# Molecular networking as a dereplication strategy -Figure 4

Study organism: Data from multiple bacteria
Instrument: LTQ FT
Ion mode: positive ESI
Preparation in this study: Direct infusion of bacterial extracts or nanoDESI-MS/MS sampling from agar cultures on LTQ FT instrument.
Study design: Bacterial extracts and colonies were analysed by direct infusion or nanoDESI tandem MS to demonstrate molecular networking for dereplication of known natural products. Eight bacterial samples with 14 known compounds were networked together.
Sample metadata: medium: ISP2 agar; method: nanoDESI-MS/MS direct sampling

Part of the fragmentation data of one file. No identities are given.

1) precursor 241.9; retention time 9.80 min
84.1; 5 | 128.0; 10 | 129.0; 6 | 150.8; 10 | 180.9; 17 | 195.0; 5 | 196.0; 24 | 223.0; 16 | 224.0; 18 | 225.1; 100

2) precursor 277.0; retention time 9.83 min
130.0; 14 | 147.0; 92 | 147.9; 20 | 231.0; 8 | 240.0; 7 | 248.0; 9 | 248.9; 7 | 258.0; 69 | 259.0; 100 | 260.0; 14

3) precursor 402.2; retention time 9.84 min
285.1; 9 | 286.1; 4 | 311.4; 4 | 341.1; 5 | 354.9; 5 | 357.0; 8 | 365.1; 8 | 383.1; 100 | 384.2; 51 | 385.2; 11

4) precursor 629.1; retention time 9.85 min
351.2; 13 | 352.2; 26 | 353.2; 22 | 370.3; 11 | 371.3; 7 | 467.1; 7 | 468.1; 8 | 609.3; 100 | 610.4; 20 | 611.3; 10

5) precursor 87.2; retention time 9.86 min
57.3; 5 | 59.4; 2 | 68.0; 2 | 69.0; 48 | 70.0; 100 | 71.0; 47

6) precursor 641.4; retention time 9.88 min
351.2; 18 | 352.2; 14 | 365.3; 34 | 366.3; 34 | 369.3; 7 | 383.1; 20 | 384.2; 18 | 621.3; 34 | 622.3; 100 | 623.3; 33

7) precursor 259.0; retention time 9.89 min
104.0; 100 | 139.9; 14 | 141.0; 14 | 199.1; 7 | 212.1; 6 | 213.0; 25 | 214.0; 18 | 231.1; 10 | 240.0; 28 | 241.0; 41

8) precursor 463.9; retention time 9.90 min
240.8; 31 | 301.0; 58 | 317.0; 31 | 365.0; 34 | 373.0; 61 | 402.9; 56 | 404.1; 22 | 445.1; 100 | 446.1; 42 | 447.2; 29

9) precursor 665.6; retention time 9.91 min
485.0; 46 | 493.2; 21 | 523.2; 46 | 524.0; 48 | 542.0; 100 | 543.0; 26 | 605.2; 28 | 619.2; 26 | 647.2; 51 | 648.2; 21

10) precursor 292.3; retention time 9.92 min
193.0; 28 | 209.9; 27 | 231.0; 25 | 232.9; 27 | 235.1; 29 | 263.0; 37 | 273.0; 97 | 274.0; 100 | 275.0; 61 | 276.1; 34

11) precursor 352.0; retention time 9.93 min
115.1; 8 | 270.5; 6 | 290.9; 14 | 291.9; 8 | 307.0; 7 | 309.2; 6 | 315.0; 19 | 333.0; 100 | 334.0; 25 | 335.2; 8

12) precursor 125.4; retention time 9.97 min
68.9; 3 | 81.1; 8 | 82.9; 4 | 84.0; 8 | 84.9; 100 | 96.9; 17 | 98.1; 3 | 107.0; 34 | 107.9; 61 | 112.8; 9

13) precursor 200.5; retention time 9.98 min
88.1; 7 | 129.0; 17 | 145.0; 26 | 154.9; 13 | 159.0; 35 | 170.0; 45 | 173.1; 11 | 182.0; 28 | 183.0; 83 | 191.0; 100

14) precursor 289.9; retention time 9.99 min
200.0; 100 | 228.9; 21 | 230.8; 22 | 243.0; 16 | 244.0; 13 | 246.0; 12 | 271.0; 71 | 272.0; 43 | 272.9; 12 | 281.0; 27

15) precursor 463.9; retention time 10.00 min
241.0; 28 | 300.9; 50 | 317.1; 19 | 365.1; 32 | 373.0; 43 | 373.8; 19 | 402.9; 61 | 419.2; 22 | 445.1; 100 | 446.0; 48

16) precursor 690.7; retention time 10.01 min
347.0; 18 | 365.0; 30 | 509.1; 89 | 510.1; 18 | 527.1; 100 | 528.1; 20 | 629.1; 58 | 630.1; 17 | 671.2; 19 | 672.1; 8

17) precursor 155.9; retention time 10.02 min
70.9; 3 | 74.0; 15 | 96.8; 5 | 110.0; 10 | 111.9; 100 | 129.9; 5 | 137.0; 3

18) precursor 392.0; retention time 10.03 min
203.0; 13 | 229.0; 27 | 250.2; 23 | 262.0; 31 | 276.1; 13 | 294.2; 23 | 332.2; 15 | 373.1; 49 | 374.1; 100 | 375.0; 31

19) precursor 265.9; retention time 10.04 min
122.0; 13 | 144.0; 7 | 204.9; 100 | 205.9; 8 | 207.0; 4 | 218.9; 13 | 222.4; 5 | 247.0; 19 | 248.0; 7 | 255.9; 8

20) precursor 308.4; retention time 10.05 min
175.0; 25 | 247.0; 66 | 248.9; 26 | 263.0; 35 | 264.1; 24 | 279.1; 23 | 289.1; 94 | 290.1; 100 | 291.1; 72 | 298.7; 37

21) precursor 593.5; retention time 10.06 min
421.0; 11 | 421.7; 100 | 431.0; 14 | 457.1; 12 | 524.9; 11 | 533.1; 12 | 547.2; 25 | 574.0; 42 | 575.1; 54 | 576.0; 12

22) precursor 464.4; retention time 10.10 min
147.0; 23 | 316.1; 32 | 317.0; 50 | 364.9; 20 | 373.4; 28 | 374.1; 27 | 402.9; 21 | 445.1; 65 | 446.0; 83 | 447.0; 100

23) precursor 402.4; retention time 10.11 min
285.1; 13 | 311.5; 6 | 313.0; 6 | 357.1; 6 | 358.1; 5 | 364.9; 7 | 366.1; 6 | 383.1; 100 | 384.2; 54 | 385.2; 18

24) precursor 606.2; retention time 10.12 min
353.2; 10 | 354.2; 8 | 434.0; 13 | 435.0; 100 | 435.6; 20 | 516.1; 18 | 561.2; 13 | 587.3; 8 | 588.1; 9 | 589.1; 9

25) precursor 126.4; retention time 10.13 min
80.9; 5 | 84.0; 8 | 84.9; 66 | 98.0; 4 | 99.0; 7 | 107.9; 100 | 108.9; 45 | 109.9; 2 | 114.6; 3

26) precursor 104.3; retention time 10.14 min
58.0; 12 | 60.0; 100 | 61.0; 3 | 62.2; 2 | 85.9; 16 | 86.9; 30

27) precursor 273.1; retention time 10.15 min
183.0; 22 | 190.9; 35 | 191.9; 57 | 201.0; 75 | 213.0; 24 | 241.9; 17 | 254.0; 52 | 255.0; 84 | 263.0; 68 | 263.9; 100

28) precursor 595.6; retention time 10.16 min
252.0; 9 | 253.0; 8 | 323.2; 7 | 415.0; 12 | 423.2; 5 | 527.1; 100 | 548.9; 59 | 576.1; 10 | 577.2; 21 | 578.1; 5

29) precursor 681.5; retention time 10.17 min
338.1; 100 | 339.0; 22 | 429.5; 14 | 500.1; 19 | 501.0; 19 | 508.9; 30 | 607.2; 16 | 635.0; 13 | 662.0; 16 | 663.2; 18

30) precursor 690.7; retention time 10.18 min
347.0; 19 | 365.0; 26 | 509.1; 86 | 510.1; 21 | 527.1; 100 | 528.1; 20 | 629.1; 54 | 630.1; 17 | 671.1; 20 | 672.2; 8

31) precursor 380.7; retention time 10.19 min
140.0; 15 | 260.9; 21 | 289.8; 56 | 290.4; 19 | 294.0; 17 | 321.0; 14 | 334.0; 30 | 361.0; 29 | 362.0; 38 | 363.0; 100

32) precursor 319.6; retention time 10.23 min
190.1; 17 | 204.0; 33 | 228.1; 9 | 229.0; 10 | 258.9; 23 | 273.0; 12 | 300.1; 16 | 301.0; 100 | 302.0; 26 | 303.1; 20

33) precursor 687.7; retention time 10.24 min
347.0; 15 | 365.1; 24 | 509.1; 78 | 515.1; 7 | 516.1; 31 | 516.8; 18 | 527.1; 100 | 599.1; 4 | 629.1; 57 | 671.1; 17

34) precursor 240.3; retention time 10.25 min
128.0; 28 | 180.9; 52 | 194.0; 35 | 195.0; 63 | 196.0; 78 | 199.0; 19 | 221.0; 45 | 222.0; 100 | 223.0; 90 | 230.8; 19

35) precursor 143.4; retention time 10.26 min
84.0; 44 | 97.0; 70 | 97.9; 15 | 101.9; 12 | 122.5; 29 | 124.9; 100 | 125.9; 17 | 131.3; 86 | 133.9; 27 | 134.5; 60

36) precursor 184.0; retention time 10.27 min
104.9; 32 | 123.0; 12 | 137.0; 10 | 138.0; 8 | 140.0; 12 | 141.8; 30 | 154.9; 25 | 165.0; 100 | 166.0; 70 | 173.9; 8

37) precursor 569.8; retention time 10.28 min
309.1; 11 | 323.1; 36 | 341.3; 16 | 407.1; 8 | 509.0; 17 | 523.0; 8 | 525.2; 8 | 550.1; 15 | 551.2; 100 | 552.2; 19

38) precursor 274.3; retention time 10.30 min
155.9; 37 | 182.9; 17 | 192.0; 69 | 192.7; 21 | 213.0; 15 | 243.0; 10 | 255.0; 43 | 256.0; 26 | 264.0; 100 | 264.8; 55

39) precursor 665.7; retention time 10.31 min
485.0; 28 | 523.1; 28 | 524.0; 59 | 541.9; 100 | 543.0; 22 | 605.1; 27 | 608.2; 22 | 619.1; 22 | 647.3; 36 | 648.2; 16

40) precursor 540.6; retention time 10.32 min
196.9; 30 | 264.1; 26 | 360.1; 23 | 377.0; 42 | 479.0; 25 | 495.0; 34 | 496.1; 25 | 521.2; 100 | 522.1; 95 | 523.1; 98

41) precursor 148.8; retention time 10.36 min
102.0; 15 | 130.0; 100 | 131.0; 16

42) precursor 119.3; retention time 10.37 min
58.0; 63 | 59.0; 100 | 60.1; 5 | 72.0; 13 | 72.9; 17 | 74.0; 12 | 90.9; 9 | 100.0; 4 | 101.0; 5 | 101.9; 16

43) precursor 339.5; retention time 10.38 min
193.0; 4 | 226.2; 2 | 278.0; 2 | 293.0; 6 | 303.2; 14 | 304.2; 5 | 320.0; 5 | 321.1; 100 | 322.1; 23 | 323.1; 3

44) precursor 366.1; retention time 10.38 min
184.9; 3 | 202.9; 100 | 203.9; 8 | 305.0; 12 | 347.0; 17 | 348.1; 3

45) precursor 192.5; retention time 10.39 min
118.9; 10 | 123.0; 17 | 145.9; 17 | 162.0; 34 | 163.0; 6 | 173.0; 10 | 173.9; 100 | 174.9; 25 | 182.9; 54 | 183.6; 16

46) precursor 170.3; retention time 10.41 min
123.9; 13 | 125.0; 6 | 126.1; 3 | 127.0; 3 | 128.0; 4 | 141.0; 3 | 142.9; 4 | 150.9; 20 | 152.0; 100 | 153.0; 23

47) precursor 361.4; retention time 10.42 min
162.9; 5 | 180.9; 3 | 228.9; 3 | 272.0; 5 | 280.9; 5 | 324.9; 100 | 325.9; 32 | 342.0; 10 | 343.0; 11 | 344.1; 4

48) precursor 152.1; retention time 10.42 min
93.1; 8 | 107.0; 5 | 109.0; 7 | 109.9; 100 | 110.9; 21 | 127.9; 28 | 128.8; 6 | 133.0; 71 | 133.9; 18 | 134.9; 13

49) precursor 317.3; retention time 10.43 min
116.0; 3 | 128.0; 11 | 129.0; 6 | 146.0; 100 | 147.0; 28 | 272.1; 3 | 298.1; 12 | 299.0; 48 | 300.0; 24 | 307.7; 3

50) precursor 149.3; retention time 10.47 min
102.0; 17 | 130.1; 100 | 131.0; 20 | 132.0; 3

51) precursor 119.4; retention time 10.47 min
58.0; 36 | 59.0; 100 | 60.0; 45 | 71.9; 18 | 73.0; 79 | 74.0; 24 | 90.9; 76 | 101.0; 9 | 102.0; 40 | 103.0; 13

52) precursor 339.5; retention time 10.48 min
193.0; 4 | 212.1; 2 | 254.2; 2 | 293.0; 7 | 303.3; 18 | 304.2; 6 | 320.1; 5 | 321.1; 100 | 322.1; 22 | 323.0; 2

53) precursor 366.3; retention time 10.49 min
184.9; 3 | 202.9; 100 | 203.9; 8 | 305.0; 12 | 305.9; 2 | 347.0; 15 | 348.0; 3

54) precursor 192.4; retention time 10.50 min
62.0; 11 | 118.9; 15 | 123.0; 18 | 145.9; 16 | 161.9; 13 | 162.9; 12 | 173.0; 92 | 174.0; 100 | 175.0; 31 | 182.9; 29

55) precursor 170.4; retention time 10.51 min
123.9; 23 | 125.0; 11 | 128.0; 6 | 129.0; 6 | 129.9; 7 | 143.0; 9 | 151.9; 100 | 153.0; 61 | 161.0; 24 | 161.8; 7

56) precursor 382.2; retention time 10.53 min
147.1; 24 | 210.0; 26 | 283.1; 22 | 291.2; 26 | 321.2; 16 | 335.8; 20 | 338.1; 20 | 363.0; 100 | 364.0; 30 | 365.0; 39

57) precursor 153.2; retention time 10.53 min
95.0; 13 | 109.9; 23 | 110.9; 50 | 111.9; 100 | 120.9; 15 | 128.9; 13 | 129.9; 34 | 134.0; 78 | 135.0; 97 | 136.0; 21

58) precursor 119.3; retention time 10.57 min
58.0; 61 | 59.0; 100 | 60.0; 9 | 90.9; 17 | 100.0; 6

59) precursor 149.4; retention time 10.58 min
101.9; 21 | 103.0; 9 | 104.0; 3 | 107.0; 3 | 108.0; 3 | 120.9; 10 | 129.9; 100 | 130.9; 83 | 131.9; 18 | 132.9; 4

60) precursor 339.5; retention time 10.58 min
193.0; 4 | 212.1; 2 | 254.2; 2 | 293.1; 7 | 303.2; 16 | 304.2; 5 | 320.1; 6 | 321.1; 100 | 322.1; 19
